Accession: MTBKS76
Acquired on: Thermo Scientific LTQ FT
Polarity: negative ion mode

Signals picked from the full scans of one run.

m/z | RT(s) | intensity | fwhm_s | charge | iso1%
680.063 | 3402 | 7.3e3 | 14 | - | -
267.078 | 3402 | 3.8e3 | 10 | - | -
617.064 | 3402 | 3.7e3 | 8 | - | -
348.990 | 3403 | 6.2e3 | 17 | - | -
412.996 | 3403 | 4.0e3 | 16 | - | -
491.030 | 3405 | 9.4e3 | 15 | - | -
305.040 | 3405 | 7.4e3 | 19 | - | -
684.163 | 3405 | 6.0e3 | 20 | - | -
902.128 | 3405 | 5.5e3 | 10 | - | -
403.041 | 3405 | 4.6e3 | 11 | - | -
823.096 | 3406 | 7.5e3 | 18 | - | -
1124.196 | 3406 | 6.2e3 | 14 | - | -
825.092 | 3406 | 4.8e3 | 7 | - | -
224.048 | 3407 | 8.5e3 | 17 | - | -
195.045 | 3407 | 7.7e3 | 19 | - | -
759.102 | 3407 | 6.1e3 | 9 | - | -
648.201 | 3407 | 5.4e3 | 9 | - | -
267.076 | 3407 | 4.1e3 | 19 | - | -
222.956 | 3407 | 3.9e3 | 1172 | - | -
943.317 | 3409 | 9.3e3 | 1380 | - | -
1097.394 | 3409 | 9.1e3 | 18 | 1 | 69
535.166 | 3409 | 4.4e3 | 12 | - | -
267.087 | 3409 | 2.2e3 | 19 | - | -
841.489 | 3410 | 7.7e3 | 24 | - | -
267.051 | 3410 | 3.1e3 | 13 | - | -
457.994 | 3414 | 2.7e3 | 7 | - | -
865.302 | 3419 | 2.9e3 | 592 | - | -
834.366 | 3419 | 1.9e3 | 399 | - | -
1041.646 | 3423 | 3.1e3 | 579 | - | -
564.331 | 3423 | 2.7e3 | 63 | - | -
322.124 | 3423 | 1.4e3 | 335 | - | -
836.363 | 3423 | 1.4e3 | 424 | - | -
901.350 | 3423 | 9.6e2 | 242 | - | -
1147.700 | 3426 | 9.8e3 | 452 | - | -
962.505 | 3426 | 1.2e3 | 251 | - | -
394.108 | 3428 | 6.2e3 | 263 | 1 | 19
570.070 | 3428 | 4.2e3 | 400 | - | -
440.929 | 3428 | 2.2e3 | 265 | - | -
592.052 | 3431 | 3.2e3 | 600 | - | -
442.927 | 3431 | 1.3e3 | 180 | - | -
